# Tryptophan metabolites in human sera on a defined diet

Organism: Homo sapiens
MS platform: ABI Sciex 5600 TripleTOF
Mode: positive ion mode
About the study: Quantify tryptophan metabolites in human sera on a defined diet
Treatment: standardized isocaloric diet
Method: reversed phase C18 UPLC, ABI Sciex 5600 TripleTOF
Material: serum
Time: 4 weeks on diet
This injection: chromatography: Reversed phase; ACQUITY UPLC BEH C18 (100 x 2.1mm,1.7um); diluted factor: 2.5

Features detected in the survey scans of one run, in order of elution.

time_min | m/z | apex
13.34 | 318.277 | 7.4e3
13.34 | 489.365 | 4.7e3
13.34 | 171.119 | 2.7e3
13.34 | 261.249 | 2.3e3
13.34 | 239.189 | 1.8e3
13.34 | 221.177 | 7.5e2
13.38 | 475.380 | 2.6e3
13.38 | 398.262 | 2.3e3
13.38 | 495.892 | 9.8e2
13.42 | 439.320 | 5.9e3
13.42 | 417.335 | 3.6e3
13.42 | 476.353 | 3.1e3
13.42 | 275.193 | 3.0e3
13.42 | 353.271 | 2.4e3
13.42 | 498.372 | 2.1e3
13.42 | 313.274 | 1.5e3
13.42 | 451.862 | 1.5e3
13.42 | 473.877 | 1.5e3
13.42 | 122.107 | 1.3e3
13.42 | 281.205 | 1.2e3
13.42 | 470.424 | 1.2e3
13.42 | 483.356 | 1.1e3
13.42 | 465.362 | 1.1e3
13.42 | 409.804 | 9.7e2
13.42 | 411.820 | 9.3e2
13.42 | 480.366 | 8.7e2
13.42 | 155.122 | 8.5e2
13.42 | 412.827 | 7.5e2
13.46 | 432.323 | 3.3e3
13.46 | 454.339 | 3.0e3
13.46 | 431.350 | 2.7e3
13.46 | 429.425 | 2.2e3
13.46 | 294.276 | 1.9e3
13.46 | 443.347 | 1.3e3
13.46 | 270.272 | 1.1e3
13.46 | 421.331 | 1.1e3
13.46 | 429.844 | 1.1e3
13.46 | 409.366 | 8.0e2
13.49 | 410.307 | 2.3e3
13.49 | 316.261 | 1.9e3
13.49 | 292.259 | 9.2e2
13.49 | 399.314 | 8.7e2
13.53 | 413.187 | 3.6e3
13.53 | 351.204 | 2.9e3
13.53 | 388.291 | 1.3e3
13.53 | 272.239 | 1.1e3
13.53 | 452.332 | 1.1e3
13.57 | 494.384 | 6.7e4
13.57 | 485.370 | 6.4e4
13.57 | 320.293 | 9.1e3
13.57 | 281.298 | 4.1e3
13.57 | 263.265 | 2.4e3
13.57 | 229.169 | 1.3e3
13.57 | 423.409 | 9.0e2
13.57 | 429.341 | 9.0e2
13.57 | 427.322 | 8.0e2
13.61 | 411.320 | 1.7e3
13.61 | 453.300 | 1.3e3
13.65 | 494.889 | 7.8e2
13.69 | 483.365 | 3.7e3
13.69 | 480.885 | 1.5e3
13.69 | 472.371 | 1.4e3
13.72 | 482.383 | 3.8e4
13.72 | 413.316 | 4.2e3
13.72 | 461.348 | 3.4e3
13.72 | 453.337 | 2.9e3
13.72 | 458.869 | 1.5e3
13.72 | 450.353 | 1.4e3
13.72 | 319.281 | 1.4e3
13.72 | 431.352 | 1.1e3
13.76 | 280.295 | 1.9e4
13.76 | 439.332 | 3.3e3
13.76 | 257.255 | 2.1e3
13.76 | 436.853 | 1.3e3
13.76 | 428.339 | 1.2e3
13.76 | 245.253 | 9.5e2
13.80 | 478.350 | 6.0e4
13.88 | 473.368 | 3.0e3
13.88 | 489.399 | 2.2e3
13.88 | 417.317 | 1.6e3
13.88 | 455.353 | 1.5e3
13.88 | 451.320 | 1.4e3
13.88 | 336.289 | 8.4e2
13.92 | 370.399 | 6.8e3
13.92 | 395.299 | 1.5e3
13.92 | 471.348 | 9.6e2
13.92 | 486.025 | 9.3e2
13.92 | 373.282 | 9.2e2
13.92 | 484.370 | 7.8e2
13.95 | 496.399 | 1.1e5
13.95 | 277.247 | 1.7e3
13.95 | 295.258 | 1.3e3
13.95 | 278.278 | 8.1e2
13.99 | 296.292 | 1.0e4
13.99 | 318.276 | 6.6e3
13.99 | 490.373 | 4.7e3
13.99 | 487.894 | 2.0e3
13.99 | 479.380 | 1.7e3
13.99 | 239.189 | 1.4e3
13.99 | 279.263 | 1.2e3
14.03 | 369.395 | 2.1e4
14.03 | 367.288 | 3.5e3
14.03 | 468.356 | 3.4e3
14.03 | 235.194 | 1.3e3
14.07 | 451.285 | 5.2e3
14.07 | 429.300 | 4.2e3
14.07 | 465.878 | 1.4e3
14.07 | 457.362 | 1.2e3
14.07 | 446.843 | 1.1e3
14.11 | 353.271 | 1.2e3
14.11 | 435.348 | 8.9e2
14.11 | 443.861 | 8.2e2
14.15 | 454.347 | 5.0e3
14.15 | 499.408 | 3.7e3
14.18 | 496.399 | 1.5e5
14.18 | 497.402 | 1.1e5
14.18 | 478.387 | 1.9e3
14.18 | 267.677 | 1.3e3
14.22 | 476.355 | 3.0e3
14.22 | 365.178 | 1.1e3
14.26 | 465.302 | 5.6e3
14.26 | 443.319 | 3.6e3
14.26 | 281.278 | 2.0e3
14.26 | 424.324 | 1.8e3
14.26 | 410.306 | 1.3e3
14.26 | 461.344 | 1.2e3
14.26 | 357.304 | 1.2e3
14.26 | 402.309 | 1.2e3
14.26 | 388.292 | 1.2e3
14.26 | 432.322 | 1.0e3
14.26 | 313.271 | 8.4e2
14.30 | 56.052 | 1.6e3
14.30 | 445.365 | 1.3e3
14.30 | 489.394 | 9.8e2
14.30 | 411.820 | 8.0e2
14.30 | 67.033 | 7.5e2
14.34 | 335.164 | 1.4e4
14.34 | 313.179 | 4.3e3
14.34 | 205.107 | 4.3e3
14.34 | 149.037 | 3.7e3
14.34 | 303.266 | 3.6e3
14.34 | 497.383 | 3.0e3
14.34 | 91.060 | 1.7e3
14.34 | 486.388 | 1.4e3
14.34 | 414.324 | 1.4e3
14.34 | 122.107 | 1.1e3
14.34 | 421.846 | 9.4e2
14.34 | 279.191 | 9.0e2
14.34 | 186.078 | 8.5e2
14.34 | 124.098 | 8.0e2
14.34 | 474.366 | 7.7e2
14.38 | 284.327 | 4.4e3
14.38 | 219.197 | 1.7e3
14.38 | 393.273 | 1.0e3
14.38 | 494.901 | 1.0e3
14.41 | 480.367 | 4.5e3
14.41 | 280.688 | 1.8e3
14.45 | 298.308 | 4.4e3
14.45 | 438.351 | 1.6e3
14.45 | 353.218 | 8.0e2
14.49 | 482.419 | 2.1e4
14.49 | 472.887 | 8.3e2
14.53 | 301.176 | 3.4e3
14.53 | 308.331 | 2.2e3
14.53 | 475.365 | 1.8e3
14.53 | 348.328 | 1.1e3
14.53 | 495.369 | 8.6e2
14.57 | 320.293 | 4.3e3
14.57 | 280.295 | 3.2e3
14.57 | 453.349 | 1.6e3
14.57 | 283.274 | 9.2e2
14.61 | 442.356 | 8.3e2
14.64 | 465.338 | 1.5e3
14.64 | 425.340 | 1.2e3
14.64 | 407.329 | 8.5e2
14.68 | 431.334 | 1.1e3
14.68 | 228.220 | 1.0e3
14.72 | 352.287 | 1.2e4
14.72 | 214.203 | 5.2e3
14.72 | 306.275 | 1.6e3
14.72 | 350.272 | 1.5e3
14.72 | 464.370 | 1.4e3
14.72 | 197.174 | 1.3e3
14.76 | 200.185 | 1.6e3
14.76 | 256.256 | 7.5e2
14.80 | 479.320 | 8.8e3
14.80 | 457.335 | 4.7e3
14.80 | 474.364 | 1.2e3
14.87 | 228.256 | 6.6e3
14.87 | 324.327 | 1.2e3
14.87 | 346.312 | 8.7e2
14.91 | 214.203 | 2.6e4
14.91 | 212.187 | 6.5e3
14.91 | 207.181 | 5.6e3
14.91 | 236.188 | 4.6e3
14.91 | 252.185 | 3.0e3
14.91 | 195.158 | 2.5e3
14.91 | 177.145 | 1.9e3
14.91 | 149.146 | 1.7e3
14.91 | 161.148 | 1.3e3
